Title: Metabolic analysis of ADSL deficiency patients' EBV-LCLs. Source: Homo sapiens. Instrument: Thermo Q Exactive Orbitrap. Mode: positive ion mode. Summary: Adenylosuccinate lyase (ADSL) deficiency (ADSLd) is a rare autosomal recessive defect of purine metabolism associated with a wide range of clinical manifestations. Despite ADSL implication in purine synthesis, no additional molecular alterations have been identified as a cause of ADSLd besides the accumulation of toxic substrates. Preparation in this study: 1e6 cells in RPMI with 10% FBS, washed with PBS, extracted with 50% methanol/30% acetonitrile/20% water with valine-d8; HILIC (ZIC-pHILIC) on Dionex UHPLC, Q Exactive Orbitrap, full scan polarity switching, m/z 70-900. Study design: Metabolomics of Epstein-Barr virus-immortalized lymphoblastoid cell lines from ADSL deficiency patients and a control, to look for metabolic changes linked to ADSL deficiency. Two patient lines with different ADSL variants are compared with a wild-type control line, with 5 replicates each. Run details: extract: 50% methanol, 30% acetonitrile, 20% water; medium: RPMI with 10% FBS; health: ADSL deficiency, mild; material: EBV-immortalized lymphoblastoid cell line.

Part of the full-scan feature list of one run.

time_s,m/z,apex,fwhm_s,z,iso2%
8,101.071,9.4e6,10,-,-
10,83.060,5.6e6,14,-,-
29,83.060,5.9e6,32,-,-
31,101.071,1.0e7,18,-,-
36,101.071,9.3e6,5,-,-
36,144.982,4.5e6,39,-,-
36,128.954,2.5e6,36,-,-
40,101.071,9.3e6,5,-,-
47,171.113,8.4e6,25,-,-
47,143.082,4.9e6,30,-,-
47,144.982,4.2e6,6,1,-
51,144.982,3.8e6,14,-,-
52,101.071,1.1e7,23,-,-
52,83.060,6.2e6,18,-,-
67,83.060,5.2e6,8,-,-
67,144.982,3.6e6,8,-,-
74,790.562,3.4e6,8,1,-
75,838.558,2.6e6,8,1,-
75,836.544,2.4e6,8,1,-
75,814.560,1.2e6,9,1,-
75,788.545,9.5e5,8,1,-
76,674.462,3.7e6,10,1,11
76,663.453,9.9e5,6,1,-
78,834.600,8.9e6,14,1,-
78,836.614,5.4e6,16,1,-
78,768.552,4.4e6,15,1,-
78,792.553,3.2e6,14,1,-
78,750.542,2.9e6,14,1,-
78,680.480,2.7e6,9,1,10
78,724.527,2.2e6,16,1,18
78,794.567,2.1e6,15,1,-
78,796.582,1.6e6,16,1,-
78,768.589,1.6e6,16,1,-
78,752.557,1.5e6,12,1,-
78,776.555,1.5e6,13,1,-
78,764.522,1.4e6,12,1,-
78,860.615,1.3e6,11,1,-
78,774.544,1.1e6,11,1,-
78,538.519,1.0e6,11,1,-
79,782.569,1.4e7,18,1,-
79,812.615,1.0e7,18,1,-
79,744.553,3.1e6,18,1,-
79,756.553,2.6e6,16,1,-
79,748.526,2.4e6,14,1,-
79,792.589,2.1e6,14,1,-
79,766.536,1.9e6,14,1,-
79,610.184,1.4e6,9,1,36
79,766.572,1.3e6,19,-,-
79,87.400,1.0e6,15,-,-
80,786.600,5.0e7,18,1,-
80,808.584,1.7e7,16,1,-
80,810.600,1.7e7,16,1,-
80,391.284,1.6e7,13,1,-
80,806.569,8.9e6,15,1,-
80,774.600,5.6e6,18,1,12
80,832.584,5.0e6,15,1,-
80,83.060,4.8e6,4,-,-
80,720.553,3.4e6,15,1,11
80,746.605,3.1e6,19,1,13
80,780.553,3.0e6,15,1,-
80,718.574,2.8e6,18,-,-
80,794.604,2.6e6,16,1,-
80,770.566,1.9e6,18,1,-
80,798.599,1.6e6,16,1,-
80,820.620,9.9e5,12,1,-
81,760.584,1.2e8,16,1,12
81,732.553,4.5e7,16,1,-
81,758.569,2.5e7,16,1,-
81,734.569,2.3e7,18,1,11
81,788.614,2.3e7,19,1,12
81,706.538,1.9e7,18,1,12
81,784.584,1.5e7,16,1,-
81,746.568,9.8e6,16,1,15
81,730.538,6.2e6,16,1,-
81,772.585,4.9e6,19,1,-
81,84.509,3.2e6,16,-,-
81,84.507,2.4e6,15,-,-
81,800.615,2.4e6,18,1,-
81,149.023,2.1e6,18,-,-
81,716.558,1.4e6,15,1,-
81,744.589,1.4e6,15,1,-
81,84.620,1.2e6,16,-,-
81,434.311,1.1e6,11,-,-
83,378.249,2.2e7,11,1,3
83,361.222,2.0e7,11,1,3
83,704.524,3.7e6,14,1,-
83,718.537,2.7e6,19,1,-
83,369.352,1.9e6,13,-,-
83,259.154,1.3e6,13,-,-
83,392.265,1.0e6,14,-,-
83,720.588,1.0e6,18,1,-
84,703.575,1.9e7,16,1,13
84,383.204,2.4e6,14,1,-
84,701.558,1.7e6,15,1,-
84,678.506,1.5e6,15,1,-
84,813.681,1.5e6,27,1,-
84,719.577,1.2e6,16,-,-
84,790.535,1.0e6,14,-,-
85,393.286,5.1e7,13,1,3
85,376.259,9.0e6,13,1,-
85,279.159,2.0e6,14,1,-
85,675.543,1.6e6,14,1,-
86,414.285,1.5e7,13,1,4
86,397.258,3.4e6,13,1,-
86,404.207,1.4e6,11,1,-
86,419.240,1.3e6,11,1,-
86,432.238,1.3e6,13,1,-
86,285.133,1.1e6,13,-,-
86,267.123,1.0e6,13,-,-
88,83.060,6.3e6,35,-,-
88,341.196,3.2e6,13,1,-
89,228.196,1.8e6,13,1,-
90,335.106,7.5e6,8,1,3
90,160.043,3.2e6,8,-,-
90,352.133,1.4e6,8,-,-
90,522.356,1.2e6,11,1,-
90,176.071,1.1e6,8,-,-
90,207.159,1.1e6,9,-,-
91,524.372,1.5e6,13,1,-
91,325.248,1.0e6,9,-,-
93,244.191,3.5e6,8,1,-
93,226.180,2.7e6,8,1,-
93,496.340,2.6e6,11,1,-
93,432.280,1.1e6,8,-,-
93,311.233,9.5e5,9,-,-
94,290.160,9.8e5,9,-,-
95,172.133,2.4e6,9,-,-
95,226.144,2.3e6,8,1,-
95,388.254,1.5e6,6,-,-
95,179.128,1.1e6,6,-,-
95,183.102,9.5e5,11,-,-
96,343.295,3.3e6,8,1,-
96,344.228,2.1e6,6,-,-
98,171.113,1.1e7,15,-,-
98,239.139,4.2e6,10,1,-
98,302.196,3.5e6,5,-,-
98,146.118,2.7e6,6,-,-
98,300.202,2.3e6,5,-,-
99,189.113,7.9e6,10,1,-
99,247.167,4.4e6,5,1,-
99,239.149,2.1e6,5,-,-
99,170.118,2.1e6,5,1,-
99,195.123,1.9e6,6,-,-
99,188.128,1.5e6,5,-,-
99,256.175,1.4e6,5,-,-
99,155.081,1.2e6,8,-,-
99,186.113,1.0e6,10,-,-
100,143.082,3.3e6,29,-,-
102,124.087,1.0e7,23,1,-
102,104.071,9.1e6,32,-,-
102,190.107,7.0e6,18,-,-
103,125.071,3.3e6,9,1,-
103,246.170,2.4e6,9,1,-
103,271.075,1.8e6,9,-,-
105,212.095,5.5e7,27,1,4
105,220.118,7.9e6,9,1,-
105,194.085,5.5e6,23,1,-
105,144.982,4.6e6,34,-,-
105,143.082,2.7e6,5,-,-
105,172.116,1.5e6,24,-,-
105,148.097,1.2e6,48,-,-
105,141.113,1.2e6,33,-,-
110,171.113,1.4e7,8,-,-
110,232.154,1.0e7,9,1,-
112,234.077,6.0e6,30,-,-
112,369.352,3.0e6,20,1,-
128,185.128,2.4e6,29,-,-
134,144.982,7.1e6,9,1,47
134,143.082,3.4e6,35,-,-
134,160.076,1.6e6,24,-,-
134,155.081,1.1e6,24,1,-
137,138.091,9.6e5,21,1,-
138,172.097,1.2e7,12,1,-
138,114.091,3.6e6,26,1,-
138,151.097,1.9e6,12,1,-
138,246.170,1.1e6,14,1,-
139,232.154,5.9e6,12,1,-
139,128.954,2.0e6,33,-,-
139,220.118,1.9e6,15,1,-
152,166.098,1.0e7,71,1,2
152,143.082,6.6e6,127,1,-
152,207.124,2.4e6,85,1,-
152,88.076,1.6e6,43,-,-
153,189.113,1.5e7,12,1,-
153,144.982,7.0e6,42,-,-
153,86.096,1.6e6,11,-,-
153,225.135,1.5e6,6,-,-
153,302.196,1.4e6,6,-,-
153,233.915,1.3e6,11,-,-
153,235.913,1.2e6,16,-,-
154,124.087,6.8e7,4,1,-
154,202.180,3.0e7,5,1,-
154,247.167,1.4e7,4,1,-
154,239.139,9.1e6,6,1,1
154,83.060,7.8e6,20,-,-
154,104.107,3.1e6,12,-,-
154,231.124,2.7e6,5,1,-
154,343.295,1.7e6,5,-,-
154,261.121,1.6e6,7,1,-
154,496.340,1.6e6,5,-,-
154,122.097,1.4e6,6,-,-
154,230.140,1.4e6,14,-,-
154,306.181,9.7e5,5,-,-
155,123.055,1.8e8,5,-,-
155,101.071,3.3e7,5,1,-
155,118.086,2.7e7,7,1,-
155,125.071,1.4e7,5,1,-
155,165.114,9.2e6,7,1,-
155,188.092,9.1e6,6,1,8
155,139.050,8.9e6,5,1,-
155,121.040,6.1e6,5,1,8
155,170.118,3.4e6,5,1,-
155,229.155,2.4e6,5,-,-
155,204.123,2.4e6,5,-,-
155,298.097,2.4e6,5,-,-
155,161.092,2.3e6,5,-,-
155,152.071,2.2e6,13,-,-
155,188.128,1.9e6,5,-,-
155,170.092,1.9e6,7,-,-
155,161.071,1.9e6,5,-,-
155,213.113,1.8e6,6,1,-
155,164.082,1.6e6,5,-,-
155,144.066,1.1e6,5,-,-
155,290.269,1.1e6,5,-,-
155,210.110,1.1e6,5,-,-
155,130.086,1.0e6,5,-,-
157,271.075,1.4e7,6,1,5
157,168.066,2.6e6,6,1,-
157,150.055,1.1e6,6,-,-
159,246.170,1.1e7,9,1,-
162,170.081,2.3e7,9,1,-
166,150.113,1.9e6,8,-,-
169,242.100,2.4e6,23,1,-
172,220.118,1.6e7,23,1,1
172,123.055,1.9e6,11,-,-
173,148.097,1.0e6,59,-,-
177,232.154,7.1e7,11,1,1
181,150.113,3.0e6,10,-,-
182,101.071,1.1e7,15,-,-
182,125.071,3.0e6,28,-,-
182,198.087,1.1e6,24,-,-
185,180.102,2.3e6,8,1,3
187,104.071,5.4e6,54,-,-
187,88.076,1.3e6,28,-,-
188,144.982,5.9e6,21,-,-
191,268.104,1.8e7,11,1,1
197,128.954,1.8e6,9,-,-
198,101.071,1.1e7,15,-,-
198,136.062,1.5e6,27,-,-
202,114.066,1.9e7,5,-,-
205,88.076,1.0e6,5,-,-
207,136.048,2.9e6,4,1,-
207,125.071,2.8e6,5,-,-
210,136.048,3.4e6,14,1,-
210,227.125,2.7e6,10,1,-
211,114.066,5.9e7,11,1,-
211,218.139,3.5e7,15,1,-
211,241.155,1.0e6,200,1,-
214,88.076,9.9e5,9,-,-
216,101.071,1.1e7,18,-,-
223,166.086,2.1e7,16,1,-
223,120.081,6.3e6,16,1,-
226,239.106,1.1e6,29,-,-
228,88.076,1.1e6,22,-,-
231,101.071,1.1e7,8,-,-
233,171.076,1.2e6,32,1,-
236,137.046,4.4e6,14,1,-
238,159.028,2.3e6,16,1,-
245,130.050,7.1e6,30,1,-
245,144.982,7.0e6,49,-,-
245,104.071,6.4e6,62,-,-
245,219.097,3.1e6,30,1,-
245,125.071,3.1e6,38,-,-
245,146.980,3.0e6,71,-,-
245,144.102,1.5e6,15,1,-
245,276.101,1.4e6,16,1,-
246,112.051,5.5e6,13,1,-
246,86.096,1.6e6,6,-,-
246,228.098,1.4e6,14,1,-
246,250.080,1.0e6,15,-,-
252,86.096,3.7e6,5,-,-
253,125.071,2.5e6,8,-,-
253,88.076,1.2e6,16,-,-
254,234.077,5.8e6,124,1,-
254,173.128,1.3e6,19,1,-
254,114.091,1.1e6,5,-,-
258,132.102,6.1e7,18,1,-
258,86.096,4.5e6,6,1,-
259,125.071,2.5e6,11,-,-
259,189.087,1.3e6,28,-,-
264,162.076,3.6e6,19,1,-
265,204.123,2.0e8,18,1,1
265,101.071,1.1e7,38,-,-
268,146.980,2.5e6,15,-,-
268,204.131,1.1e6,16,-,-
272,118.086,3.8e8,8,-,-
273,83.060,6.7e6,5,-,-
273,127.073,1.3e6,14,-,-
274,104.071,4.7e6,11,-,-
274,118.092,1.6e6,16,-,-
275,118.082,3.1e6,10,-,-
277,140.068,2.4e6,14,1,-
277,119.083,1.6e6,19,-,-
278,118.086,4.9e8,11,1,-
278,83.060,7.5e6,17,-,-
278,88.076,1.2e6,25,-,-
278,235.165,1.1e6,13,-,-
279,86.096,4.7e6,11,-,-
281,133.105,3.7e6,19,-,-
281,118.100,2.1e6,6,1,-
281,118.122,1.1e6,18,-,-
283,137.046,1.5e6,16,-,-
283,291.070,1.3e6,17,-,-
286,133.032,1.4e6,6,-,-
286,123.055,9.8e5,30,-,-
288,101.071,1.2e7,33,-,-
291,139.050,1.9e6,8,-,-
294,128.954,1.7e6,38,-,-
294,123.055,1.2e6,22,-,-
296,150.058,1.5e7,19,1,-
296,144.982,6.7e6,91,-,-
296,166.098,6.6e6,363,-,-
296,125.071,3.2e6,38,-,-
296,146.980,3.1e6,81,-,-
296,133.032,3.0e6,10,1,4
296,139.050,2.4e6,14,1,-
296,141.113,1.1e6,54,-,-
305,83.060,6.2e6,18,-,-
310,101.071,1.0e7,10,-,-
315,205.097,1.8e6,19,-,-
320,83.060,5.9e6,18,-,-
321,101.071,1.0e7,15,-,-
321,128.954,1.6e6,8,-,-
321,88.076,1.2e6,64,-,-
321,141.114,1.0e6,36,-,-
325,128.954,1.8e6,13,-,-
327,83.060,5.4e6,8,-,-
329,236.149,1.3e6,23,1,-
333,125.071,2.8e6,18,-,-
334,101.071,1.0e7,11,-,-
334,104.071,6.1e6,95,-,-
342,101.071,1.1e7,10,-,-
343,128.954,1.8e6,23,-,-
343,148.097,1.4e6,42,-,-
343,141.114,1.0e6,10,1,-
347,125.071,2.9e6,6,-,-
347,189.123,1.4e6,36,1,-
354,80.131,5.5e6,6,-,-
354,193.118,3.0e6,18,1,2
358,114.091,1.2e6,192,-,-
361,125.130,2.2e6,8,-,-
362,127.140,6.7e6,5,-,-
362,72.081,1.0e6,11,-,-
363,80.131,1.3e7,10,1,-
363,167.163,3.5e6,10,-,-
363,364.268,1.3e6,19,-,-
364,144.982,4.7e6,19,-,-
364,146.980,2.1e6,13,-,-
364,198.124,1.2e6,23,-,-
366,126.137,1.2e8,20,1,1
367,194.085,4.5e6,75,1,-
371,117.074,1.9e6,5,-,-
372,88.076,1.3e6,16,1,-
374,101.071,1.3e7,34,-,-
374,83.060,9.2e6,37,1,-
374,81.045,9.9e5,206,-,-
378,170.092,3.5e6,29,-,-
379,116.071,3.0e8,6,-,-
379,125.071,2.7e6,36,-,-
381,104.071,3.6e6,19,-,-
382,116.057,1.7e6,10,-,-
384,116.071,5.0e8,5,-,-
388,143.082,3.5e6,15,-,-
389,116.058,2.4e6,18,1,-
389,116.037,1.4e6,11,-,-
391,117.074,3.9e7,13,1,1
391,118.075,2.8e6,25,1,-
391,116.105,2.0e6,8,-,-
391,138.053,1.2e6,25,-,-
392,70.065,6.6e6,13,1,-
392,157.097,6.2e6,28,1,-
392,116.075,3.8e6,25,-,-
393,116.067,5.3e6,14,-,-
393,117.068,2.7e6,18,-,-
393,116.083,2.5e6,24,-,-
393,231.134,1.6e6,19,1,-
394,116.067,6.3e6,15,-,-
394,160.034,1.5e6,21,-,-
394,116.081,1.4e6,13,-,-
394,116.062,1.1e6,6,-,-
397,117.074,3.6e7,13,-,-
397,70.065,5.9e6,11,-,-
397,116.036,1.9e6,25,-,-
398,116.104,1.5e6,9,-,-
399,101.071,8.7e6,23,-,-
399,83.060,7.0e6,20,-,-
399,327.158,6.3e6,16,1,5
399,194.048,1.0e6,19,-,-
401,116.106,1.1e6,15,-,-
403,116.059,2.4e6,9,-,-
